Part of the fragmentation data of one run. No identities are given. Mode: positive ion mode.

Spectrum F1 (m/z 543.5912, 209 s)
497.206 [337]
471.309 [351]
303.100 [289]
286.127 [342]
284.111 [973]
258.129 [284]
226.146 [999]
226.109 [357]
213.077 [879]
201.115 [333]
189.074 [284]
155.075 [356]
129.096 [432]
127.080 [431]

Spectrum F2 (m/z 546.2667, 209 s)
471.306 [431]
284.110 [655]
246.170 [402]
240.120 [292]
227.148 [237]
226.145 [999]
213.078 [668]
201.116 [293]
185.083 [221]
173.049 [296]
155.074 [386]
129.097 [708]
127.080 [225]
127.045 [331]

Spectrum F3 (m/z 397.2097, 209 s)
248.151 [328]
230.139 [375]
207.104 [598]
199.100 [354]
185.084 [184]
181.088 [183]
173.121 [187]
171.105 [236]
147.105 [412]
130.081 [266]
129.096 [301]
127.079 [224]
120.075 [999]
115.954 [184]

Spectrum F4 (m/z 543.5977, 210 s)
497.212 [182]
471.311 [273]
286.127 [193]
284.115 [670]
246.173 [222]
226.147 [999]
213.080 [481]
185.085 [274]
183.108 [166]
155.076 [166]
145.056 [167]
129.097 [586]
127.048 [240]
116.067 [165]

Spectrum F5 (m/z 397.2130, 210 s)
349.195 [535]
300.139 [321]
248.151 [278]
195.068 [295]
173.124 [339]
171.107 [417]
162.085 [282]
156.007 [297]
147.106 [369]
130.083 [277]
129.098 [763]
120.077 [999]
115.955 [612]
102.052 [350]

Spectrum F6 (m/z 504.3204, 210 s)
459.274 [310]
276.121 [355]
244.084 [291]
235.109 [613]
219.143 [613]
213.076 [334]
207.117 [429]
198.082 [291]
183.140 [567]
166.054 [303]
136.071 [441]
120.077 [999]
110.068 [527]
102.050 [400]

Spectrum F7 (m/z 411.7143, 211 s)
278.100 [271]
223.148 [319]
215.111 [215]
209.094 [315]
203.061 [224]
178.097 [207]
173.123 [628]
157.052 [291]
137.074 [286]
136.072 [999]
129.097 [322]
129.046 [238]
120.076 [271]
110.067 [453]

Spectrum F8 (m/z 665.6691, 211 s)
622.019 [999]
427.158 [375]
408.227 [273]
248.157 [341]
227.097 [639]
226.149 [370]
208.099 [275]
199.105 [549]
157.094 [268]
156.008 [475]
147.109 [283]
136.072 [310]
129.099 [321]
110.070 [275]

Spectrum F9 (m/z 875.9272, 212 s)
875.928 [396]
841.430 [218]
741.384 [186]
740.380 [269]
385.226 [139]
326.166 [182]
308.996 [235]
306.997 [999]
276.168 [191]
227.100 [397]
198.129 [145]
183.145 [151]
173.071 [170]
169.133 [155]

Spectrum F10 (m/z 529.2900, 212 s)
512.309 [206]
496.262 [292]
277.117 [222]
249.119 [999]
231.126 [262]
226.150 [262]
173.127 [256]
167.078 [244]
136.073 [502]
130.084 [230]
129.102 [499]
120.079 [719]
110.070 [276]
102.054 [216]

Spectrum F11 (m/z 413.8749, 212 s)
366.167 [277]
348.157 [238]
251.144 [290]
223.151 [269]
209.100 [388]
203.061 [312]
175.068 [255]
157.058 [406]
156.009 [427]
143.115 [314]
136.076 [271]
131.081 [261]
129.100 [435]
110.069 [999]

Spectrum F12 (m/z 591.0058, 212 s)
327.005 [26]
325.006 [31]
315.200 [29]
310.002 [27]
308.995 [313]
308.001 [172]
306.998 [999]
199.103 [26]
173.123 [21]
156.008 [76]
136.073 [30]
129.100 [47]

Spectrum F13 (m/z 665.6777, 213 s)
622.024 [999]
485.772 [330]
376.255 [353]
341.181 [361]
248.160 [273]
240.135 [455]
227.103 [611]
226.116 [276]
201.123 [275]
199.106 [575]
185.089 [282]
169.131 [266]
155.080 [358]
129.101 [512]

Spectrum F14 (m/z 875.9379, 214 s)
875.943 [273]
725.381 [100]
340.186 [103]
326.171 [98]
308.999 [354]
308.001 [156]
307.001 [999]
285.021 [107]
227.100 [110]
211.146 [97]
201.067 [86]
199.107 [120]
183.150 [89]
129.102 [105]

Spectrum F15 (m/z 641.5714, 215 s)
609.331 [165]
376.997 [175]
315.200 [563]
297.193 [316]
285.023 [177]
257.169 [195]
227.102 [426]
226.119 [372]
216.133 [529]
199.107 [492]
183.147 [355]
137.080 [162]
129.101 [999]
110.070 [258]

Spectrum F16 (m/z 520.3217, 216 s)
504.301 [181]
503.297 [183]
327.191 [193]
314.170 [124]
278.152 [117]
221.131 [152]
183.143 [142]
177.108 [726]
157.095 [122]
134.089 [192]
133.083 [999]
130.084 [125]
129.098 [326]
110.070 [201]

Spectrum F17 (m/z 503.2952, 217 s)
467.182 [280]
346.170 [245]
334.144 [262]
235.061 [235]
226.114 [333]
209.133 [308]
177.107 [464]
171.072 [246]
136.073 [542]
133.082 [999]
129.100 [679]
120.076 [235]
110.068 [274]
102.050 [275]

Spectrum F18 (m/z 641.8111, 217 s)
602.014 [346]
498.256 [226]
315.197 [236]
269.120 [184]
226.113 [337]
216.129 [240]
216.100 [176]
199.102 [349]
198.118 [266]
187.071 [308]
183.144 [185]
169.126 [219]
136.073 [239]
129.100 [999]

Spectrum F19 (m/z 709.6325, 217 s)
585.239 [129]
344.120 [78]
313.180 [97]
244.124 [197]
240.129 [219]
226.114 [271]
217.077 [144]
216.130 [117]
213.082 [224]
185.088 [99]
183.145 [111]
129.100 [999]
106.048 [158]
102.053 [94]

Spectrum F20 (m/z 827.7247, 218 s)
544.188 [68]
344.114 [68]
313.175 [95]
244.120 [222]
240.125 [153]
226.110 [300]
217.074 [91]
213.079 [163]
187.065 [74]
185.085 [72]
183.142 [117]
130.100 [94]
129.098 [999]
102.051 [68]

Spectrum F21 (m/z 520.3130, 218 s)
503.288 [213]
309.178 [106]
226.107 [71]
221.130 [150]
185.084 [79]
178.108 [79]
177.105 [512]
175.108 [62]
136.071 [142]
134.086 [71]
133.081 [999]
130.044 [60]
129.098 [72]
110.066 [62]

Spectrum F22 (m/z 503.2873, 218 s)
231.117 [112]
231.089 [122]
227.099 [109]
221.125 [184]
217.071 [130]
215.132 [112]
211.136 [143]
209.132 [108]
181.055 [126]
177.105 [484]
158.089 [106]
133.081 [999]
129.097 [277]
110.066 [164]

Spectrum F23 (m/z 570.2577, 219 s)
417.231 [290]
406.124 [93]
329.171 [93]
318.164 [447]
261.145 [146]
230.048 [87]
205.089 [261]
204.126 [138]
177.095 [999]
156.004 [216]
130.083 [86]
129.097 [204]
121.080 [121]
120.076 [579]

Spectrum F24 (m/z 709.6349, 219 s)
313.180 [65]
244.124 [153]
240.129 [182]
226.114 [221]
217.078 [105]
216.130 [101]
215.134 [74]
213.083 [149]
209.089 [64]
185.087 [78]
183.145 [89]
129.100 [999]
106.048 [145]
102.053 [110]

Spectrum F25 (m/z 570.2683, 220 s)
418.243 [116]
417.236 [136]
318.172 [293]
301.088 [152]
261.150 [114]
205.093 [258]
204.130 [170]
198.082 [107]
197.160 [143]
191.044 [122]
177.098 [999]
156.007 [155]
129.100 [220]
120.078 [716]

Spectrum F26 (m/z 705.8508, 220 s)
344.116 [171]
313.180 [161]
240.129 [250]
235.102 [170]
226.114 [252]
216.130 [233]
215.136 [143]
213.082 [239]
207.107 [209]
185.088 [135]
130.101 [168]
129.099 [999]
120.079 [175]
106.048 [144]

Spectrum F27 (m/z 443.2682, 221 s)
432.243 [246]
299.208 [202]
294.143 [207]
262.137 [282]
228.132 [278]
212.101 [397]
185.091 [249]
184.107 [286]
173.127 [351]
171.112 [400]
147.112 [209]
143.116 [611]
140.070 [406]
129.101 [999]

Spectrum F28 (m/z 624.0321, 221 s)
624.030 [24]
622.029 [999]
558.014 [34]
540.004 [120]
477.988 [58]
475.992 [27]
455.986 [24]
415.970 [20]
393.969 [28]

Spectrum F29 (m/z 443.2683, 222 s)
432.245 [186]
294.144 [175]
262.139 [299]
242.185 [361]
228.134 [175]
212.102 [343]
194.089 [170]
183.149 [189]
173.127 [372]
171.111 [278]
143.120 [250]
140.070 [234]
129.102 [999]
120.081 [318]

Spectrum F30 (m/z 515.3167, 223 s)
356.221 [382]
339.197 [294]
285.153 [999]
226.119 [207]
217.079 [215]
213.152 [211]
202.118 [227]
199.070 [218]
186.121 [294]
172.102 [289]
171.114 [451]
136.073 [465]
132.100 [224]
120.080 [207]

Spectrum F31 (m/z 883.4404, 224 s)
883.444 [999]
740.396 [583]
713.351 [331]
468.185 [278]
340.187 [564]
324.154 [327]
323.169 [292]
227.101 [704]
211.143 [382]
209.089 [294]
199.109 [573]
183.149 [347]
129.102 [372]
116.069 [300]

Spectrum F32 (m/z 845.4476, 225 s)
678.378 [379]
677.873 [557]
677.366 [607]
628.840 [575]
447.263 [422]
446.261 [490]
295.139 [392]
257.126 [466]
240.099 [377]
230.146 [561]
226.119 [605]
216.134 [429]
199.106 [387]
129.102 [999]

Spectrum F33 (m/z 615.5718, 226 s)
569.251 [258]
276.133 [189]
244.127 [243]
240.134 [160]
235.116 [283]
226.117 [376]
219.147 [251]
215.139 [160]
213.087 [215]
209.091 [147]
199.106 [135]
165.103 [161]
129.102 [999]
120.081 [838]

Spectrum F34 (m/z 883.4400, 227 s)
883.437 [999]
856.439 [226]
755.392 [310]
721.358 [226]
526.230 [337]
427.163 [268]
326.169 [364]
312.152 [260]
227.102 [870]
226.117 [273]
199.107 [317]
197.126 [309]
147.111 [285]
129.100 [296]

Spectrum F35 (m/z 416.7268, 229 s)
288.201 [309]
251.151 [155]
237.133 [460]
223.153 [209]
221.138 [156]
220.107 [182]
213.130 [137]
210.142 [145]
209.139 [328]
175.118 [311]
164.118 [163]
129.100 [392]
120.080 [585]
110.071 [999]

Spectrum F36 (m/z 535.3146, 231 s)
453.280 [167]
394.207 [176]
332.202 [152]
330.202 [470]
326.189 [224]
325.183 [664]
233.148 [188]
227.124 [293]
226.117 [999]
207.114 [168]
199.109 [408]
183.150 [191]
171.112 [505]
129.101 [737]

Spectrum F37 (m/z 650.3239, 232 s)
565.302 [273]
323.166 [338]
215.138 [269]
212.137 [249]
209.089 [520]
199.110 [346]
185.163 [372]
182.086 [245]
181.097 [400]
136.078 [350]
129.102 [999]
120.079 [692]
110.071 [273]
102.054 [251]

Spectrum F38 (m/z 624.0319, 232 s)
624.032 [24]
622.029 [999]
558.014 [37]
540.005 [126]
477.988 [51]
475.991 [33]
455.985 [21]
393.969 [30]

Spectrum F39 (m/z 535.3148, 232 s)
513.260 [363]
330.200 [682]
329.159 [257]
325.183 [257]
226.117 [999]
201.126 [317]
199.109 [328]
198.121 [313]
171.112 [503]
136.078 [251]
129.101 [622]
120.083 [342]
115.086 [234]
110.070 [470]

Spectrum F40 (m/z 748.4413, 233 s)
748.442 [508]
468.240 [383]
385.207 [588]
298.173 [385]
296.196 [367]
272.122 [534]
233.148 [523]
227.174 [465]
227.101 [367]
203.098 [329]
199.180 [999]
199.106 [573]
185.092 [381]
129.101 [651]

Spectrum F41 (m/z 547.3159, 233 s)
490.261 [629]
394.206 [246]
361.218 [390]
325.185 [568]
245.123 [292]
226.119 [999]
215.136 [329]
201.123 [261]
200.135 [269]
199.107 [314]
198.122 [370]
175.117 [442]
171.111 [319]
129.102 [701]

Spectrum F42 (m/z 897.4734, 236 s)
888.973 [274]
888.464 [225]
677.869 [331]
677.372 [360]
447.260 [200]
446.258 [999]
441.208 [207]
424.186 [287]
423.200 [217]
313.149 [391]
248.158 [214]
216.096 [255]
209.091 [321]
181.096 [207]

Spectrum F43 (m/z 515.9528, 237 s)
473.269 [477]
309.154 [279]
251.120 [511]
211.141 [525]
203.116 [433]
186.124 [599]
185.090 [686]
183.149 [587]
169.097 [307]
157.097 [730]
147.114 [368]
130.086 [268]
129.102 [999]
120.079 [683]

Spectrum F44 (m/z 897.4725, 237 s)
897.468 [233]
888.470 [282]
677.883 [442]
677.368 [312]
446.259 [999]
424.181 [295]
423.199 [331]
396.182 [243]
313.149 [359]
226.119 [322]
216.097 [304]
209.091 [368]
181.096 [278]
120.080 [289]

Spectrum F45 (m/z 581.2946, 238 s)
581.297 [999]
324.214 [139]
303.147 [141]
287.139 [175]
232.072 [179]
211.117 [150]
187.144 [181]
175.119 [455]
146.061 [183]
129.101 [360]
116.072 [143]
115.086 [157]
112.087 [159]
110.068 [155]

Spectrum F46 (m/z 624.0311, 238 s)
624.031 [28]
622.029 [999]
558.015 [37]
540.005 [116]
477.988 [40]
475.993 [25]
455.987 [26]
413.976 [21]
393.970 [27]

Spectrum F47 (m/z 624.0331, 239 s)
624.031 [29]
622.029 [999]
558.014 [42]
540.004 [130]
477.987 [53]
475.992 [30]
455.986 [24]
413.975 [25]
393.969 [34]

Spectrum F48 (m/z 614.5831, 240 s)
565.289 [357]
318.145 [278]
311.171 [252]
227.101 [321]
226.158 [317]
201.121 [286]
199.108 [478]
171.112 [308]
143.119 [250]
139.087 [252]
137.076 [265]
129.101 [999]
127.089 [254]
120.078 [301]

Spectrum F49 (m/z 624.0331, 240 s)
624.030 [22]
622.029 [999]
558.014 [41]
540.005 [120]
477.987 [50]
475.991 [30]
455.985 [27]
415.971 [21]
413.975 [20]
393.969 [30]

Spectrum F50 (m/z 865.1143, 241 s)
800.411 [197]
741.400 [280]
740.393 [356]
646.353 [293]
547.282 [250]
318.147 [197]
296.195 [394]
227.099 [448]
199.106 [287]
197.127 [999]
169.132 [443]
155.078 [268]
136.076 [330]
129.102 [323]

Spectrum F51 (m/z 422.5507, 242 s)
313.205 [242]
295.195 [221]
284.124 [239]
260.105 [291]
257.195 [457]
215.124 [299]
213.087 [293]
212.140 [324]
205.132 [242]
159.075 [598]
150.057 [335]
146.062 [459]
129.101 [999]
104.053 [808]

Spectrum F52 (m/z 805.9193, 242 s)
469.273 [542]
442.281 [245]
441.280 [346]
372.185 [237]
356.188 [346]
310.172 [563]
285.158 [286]
253.185 [266]
185.126 [278]
171.117 [239]
157.133 [999]
136.075 [270]
130.049 [241]
129.101 [655]

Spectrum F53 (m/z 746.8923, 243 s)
725.392 [913]
688.398 [406]
628.340 [300]
571.321 [336]
492.278 [534]
363.698 [363]
363.199 [478]
268.127 [301]
231.096 [240]
230.150 [287]
227.100 [301]
155.079 [567]
136.074 [352]
129.102 [999]

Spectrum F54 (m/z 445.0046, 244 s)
330.128 [449]
251.148 [622]
226.154 [412]
223.151 [679]
213.083 [679]
191.085 [490]
187.108 [693]
173.123 [438]
143.081 [803]
130.085 [498]
129.101 [656]
127.085 [447]
120.080 [342]
110.071 [999]

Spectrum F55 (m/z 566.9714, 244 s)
483.285 [240]
341.144 [294]
329.217 [793]
230.146 [580]
230.110 [263]
227.102 [273]
223.105 [299]
213.084 [286]
212.136 [253]
199.103 [247]
166.085 [899]
130.104 [270]
129.102 [999]
120.080 [764]

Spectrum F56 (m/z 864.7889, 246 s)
864.792 [287]
827.426 [249]
726.393 [349]
725.394 [505]
660.365 [318]
597.301 [282]
363.194 [308]
296.195 [927]
295.177 [249]
227.102 [296]
199.108 [304]
197.129 [999]
169.134 [870]
129.101 [330]

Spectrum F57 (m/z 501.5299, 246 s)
389.253 [283]
311.207 [278]
304.168 [319]
283.139 [297]
242.184 [435]
228.111 [302]
227.100 [257]
226.116 [490]
199.109 [587]
198.125 [257]
155.081 [609]
136.076 [713]
129.102 [999]
120.080 [257]

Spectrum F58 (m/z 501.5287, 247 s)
401.217 [200]
242.185 [306]
227.101 [275]
226.118 [619]
201.124 [218]
199.108 [221]
193.095 [234]
159.090 [179]
155.081 [383]
147.114 [223]
136.074 [421]
130.086 [150]
129.102 [999]
120.081 [462]

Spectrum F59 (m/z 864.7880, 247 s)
725.393 [563]
660.366 [216]
436.215 [232]
413.724 [244]
296.192 [441]
295.188 [214]
286.132 [234]
258.144 [239]
199.107 [319]
198.126 [277]
197.127 [999]
169.132 [863]
155.082 [378]
129.104 [227]

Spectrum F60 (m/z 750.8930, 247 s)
740.389 [693]
688.402 [287]
589.327 [287]
492.279 [556]
370.698 [269]
324.167 [269]
230.147 [396]
227.099 [630]
201.121 [305]
173.127 [419]
169.133 [434]
155.078 [316]
136.073 [512]
129.103 [999]

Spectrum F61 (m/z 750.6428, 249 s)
741.392 [403]
740.389 [999]
492.276 [742]
393.215 [301]
370.707 [284]
369.180 [324]
252.137 [352]
250.118 [302]
230.146 [381]
227.102 [348]
155.080 [429]
139.085 [362]
136.075 [413]
129.102 [732]

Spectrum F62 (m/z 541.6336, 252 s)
363.163 [189]
276.134 [150]
235.119 [377]
233.145 [198]
226.117 [205]
219.147 [450]
216.098 [157]
207.121 [226]
183.148 [265]
166.059 [243]
159.090 [259]
129.102 [324]
120.080 [999]
110.073 [181]

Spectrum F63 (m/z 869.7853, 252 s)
741.396 [198]
740.391 [555]
661.365 [163]
660.357 [225]
642.361 [128]
547.287 [226]
296.197 [451]
268.123 [133]
227.102 [273]
198.131 [159]
197.127 [999]
169.133 [501]
129.101 [219]
127.085 [128]

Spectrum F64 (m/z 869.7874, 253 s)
741.388 [209]
740.393 [465]
660.372 [160]
642.354 [150]
547.281 [165]
427.167 [145]
296.197 [290]
227.102 [220]
199.106 [177]
197.128 [999]
169.132 [477]
155.082 [204]
129.102 [237]
120.079 [211]

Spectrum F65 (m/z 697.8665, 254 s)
310.212 [357]
298.174 [231]
227.100 [232]
218.150 [183]
215.138 [536]
200.139 [186]
198.133 [247]
197.127 [999]
187.143 [651]
170.137 [170]
169.132 [968]
147.112 [254]
129.102 [336]
120.080 [172]

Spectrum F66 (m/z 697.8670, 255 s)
310.210 [318]
298.174 [240]
298.140 [191]
227.102 [198]
218.149 [195]
215.139 [516]
198.132 [162]
197.128 [855]
187.144 [399]
169.133 [999]
147.112 [158]
130.086 [149]
129.101 [499]
120.080 [134]

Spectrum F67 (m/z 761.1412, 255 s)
713.367 [242]
712.861 [244]
695.978 [281]
686.342 [279]
685.339 [999]
662.295 [244]
550.270 [448]
419.229 [295]
362.202 [295]
277.139 [298]
244.129 [245]
244.091 [291]
184.106 [245]
129.100 [533]

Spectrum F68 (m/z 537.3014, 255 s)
389.251 [225]
374.172 [192]
311.202 [180]
242.186 [192]
237.123 [285]
235.119 [161]
227.103 [340]
226.119 [426]
186.086 [219]
155.081 [200]
130.103 [177]
129.101 [999]
120.079 [171]
110.070 [444]

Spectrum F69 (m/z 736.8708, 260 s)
685.385 [527]
585.311 [469]
471.263 [443]
244.090 [639]
214.116 [617]
203.137 [999]
201.085 [507]
186.120 [706]
159.088 [989]
136.075 [583]
132.101 [734]
129.101 [826]
120.080 [512]
110.070 [889]

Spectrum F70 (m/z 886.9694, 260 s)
678.372 [400]
677.872 [999]
677.371 [759]
629.345 [516]
628.843 [646]
478.226 [558]
460.218 [386]
446.260 [760]
420.224 [524]
212.102 [398]
202.117 [416]
198.126 [355]
129.101 [426]
120.079 [587]

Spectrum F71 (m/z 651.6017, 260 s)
565.293 [538]
355.160 [334]
319.136 [268]
227.100 [348]
226.115 [284]
215.136 [310]
201.122 [403]
199.106 [303]
193.094 [266]
169.133 [337]
155.083 [334]
136.074 [505]
129.102 [999]
120.078 [667]

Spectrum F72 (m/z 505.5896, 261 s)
480.220 [95]
260.085 [200]
251.149 [97]
226.119 [138]
223.158 [117]
209.103 [196]
207.113 [112]
204.134 [151]
159.092 [99]
155.081 [129]
136.075 [122]
129.102 [600]
120.080 [999]
110.071 [246]

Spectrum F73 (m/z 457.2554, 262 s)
382.242 [364]
378.123 [380]
283.176 [719]
251.147 [410]
235.109 [581]
213.089 [439]
191.085 [573]
173.127 [564]
155.081 [740]
143.080 [700]
129.102 [800]
120.079 [353]
111.072 [472]
110.071 [999]

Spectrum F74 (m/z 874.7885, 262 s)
756.390 [394]
755.390 [376]
660.370 [266]
642.364 [232]
602.326 [229]
547.279 [340]
296.196 [322]
226.114 [251]
199.108 [325]
198.129 [394]
197.127 [999]
169.132 [577]
136.076 [248]
129.100 [320]

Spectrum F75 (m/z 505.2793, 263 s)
309.154 [173]
248.161 [171]
242.186 [271]
230.144 [174]
227.102 [431]
226.118 [270]
199.105 [413]
193.097 [214]
155.081 [449]
147.113 [145]
136.074 [278]
129.101 [936]
120.080 [999]
110.071 [318]

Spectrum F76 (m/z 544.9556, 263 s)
427.234 [209]
409.215 [205]
393.224 [301]
377.227 [192]
281.144 [195]
280.138 [999]
262.126 [218]
209.103 [470]
181.105 [291]
171.112 [184]
169.096 [297]
129.101 [368]
120.080 [886]
110.071 [822]

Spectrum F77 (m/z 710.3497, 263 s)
566.301 [190]
565.297 [258]
339.203 [221]
311.206 [169]
304.165 [282]
249.108 [290]
242.183 [212]
242.149 [165]
227.100 [337]
155.081 [244]
136.074 [184]
129.101 [999]
120.081 [213]
110.070 [167]

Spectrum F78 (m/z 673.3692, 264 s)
601.317 [245]
339.195 [235]
304.164 [207]
245.127 [218]
227.104 [261]
226.153 [340]
215.138 [200]
215.096 [214]
199.107 [297]
155.080 [263]
136.075 [295]
130.099 [270]
129.102 [999]
120.078 [599]

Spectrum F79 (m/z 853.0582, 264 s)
465.128 [999]
431.137 [591]
408.106 [502]
402.245 [346]
339.167 [381]
305.099 [541]
292.078 [702]
256.125 [316]
235.052 [445]
185.091 [314]
157.099 [341]
129.101 [323]
110.070 [303]
104.052 [329]

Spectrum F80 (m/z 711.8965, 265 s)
565.302 [353]
389.252 [152]
374.172 [212]
343.193 [147]
311.201 [146]
248.158 [149]
242.182 [182]
227.103 [209]
226.116 [152]
225.163 [158]
201.126 [171]
155.080 [173]
129.102 [999]
120.079 [244]

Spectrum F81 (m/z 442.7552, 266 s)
283.175 [248]
280.162 [189]
229.116 [235]
226.154 [471]
213.086 [535]
201.122 [999]
200.136 [192]
191.084 [228]
185.091 [360]
183.111 [348]
143.080 [500]
141.102 [315]
129.102 [556]
127.086 [215]

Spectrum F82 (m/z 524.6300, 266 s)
357.176 [203]
270.145 [220]
261.158 [412]
253.132 [189]
252.135 [205]
240.136 [272]
233.162 [504]
187.109 [277]
175.120 [223]
161.092 [195]
159.112 [205]
129.102 [522]
120.080 [999]
110.072 [266]

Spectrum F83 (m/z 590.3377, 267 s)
304.164 [185]
242.186 [223]
226.155 [221]
226.115 [183]
213.087 [326]
201.122 [461]
199.105 [165]
182.080 [310]
159.092 [161]
147.109 [169]
136.076 [503]
129.102 [999]
120.083 [183]
110.071 [173]

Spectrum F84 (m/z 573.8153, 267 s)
573.814 [999]
568.280 [207]
517.776 [195]
517.273 [394]
496.302 [200]
437.769 [244]
320.180 [343]
279.163 [195]
245.127 [283]
219.132 [243]
217.134 [308]
173.129 [206]
129.102 [272]
115.085 [186]

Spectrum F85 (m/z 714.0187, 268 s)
515.243 [204]
471.327 [274]
364.150 [263]
326.173 [213]
320.122 [204]
284.122 [328]
277.117 [690]
249.122 [655]
226.156 [397]
213.087 [286]
207.112 [357]
201.122 [275]
129.102 [327]
120.081 [999]

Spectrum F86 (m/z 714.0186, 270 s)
550.270 [331]
471.326 [361]
326.170 [307]
320.118 [420]
277.117 [705]
249.121 [469]
226.155 [416]
213.087 [430]
207.111 [327]
201.120 [455]
199.108 [359]
167.078 [296]
129.101 [712]
120.080 [999]

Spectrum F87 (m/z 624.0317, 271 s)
624.033 [24]
622.029 [999]
558.015 [47]
540.005 [126]
477.987 [50]
475.991 [31]
455.987 [25]
413.977 [23]
393.970 [32]

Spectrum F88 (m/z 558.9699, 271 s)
423.230 [401]
365.229 [198]
251.146 [186]
249.121 [191]
201.120 [229]
199.106 [181]
173.128 [307]
169.099 [197]
168.113 [189]
156.076 [562]
155.080 [237]
136.074 [344]
120.080 [441]
110.071 [999]

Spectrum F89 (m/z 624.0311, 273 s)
624.032 [22]
622.029 [999]
558.015 [36]
540.005 [122]
477.987 [40]
475.992 [24]
455.986 [23]
393.970 [24]

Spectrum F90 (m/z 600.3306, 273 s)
489.265 [228]
332.121 [243]
318.144 [238]
310.217 [200]
227.102 [390]
226.116 [241]
207.112 [218]
200.144 [256]
155.078 [232]
147.109 [228]
136.076 [419]
129.101 [999]
120.080 [580]
110.068 [283]

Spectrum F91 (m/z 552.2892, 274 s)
360.100 [179]
348.739 [183]
269.157 [346]
237.134 [452]
213.084 [163]
209.138 [340]
201.122 [166]
159.089 [151]
156.076 [158]
136.076 [171]
129.102 [535]
121.082 [178]
120.081 [999]
110.070 [689]

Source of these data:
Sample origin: Homo sapiens
Mass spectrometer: maXis
Preparation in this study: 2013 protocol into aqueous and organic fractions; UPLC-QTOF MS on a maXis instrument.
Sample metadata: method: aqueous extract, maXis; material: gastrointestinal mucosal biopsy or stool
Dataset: Human dataset
Keywords: Human, Gastrointestinal tract
MassIVE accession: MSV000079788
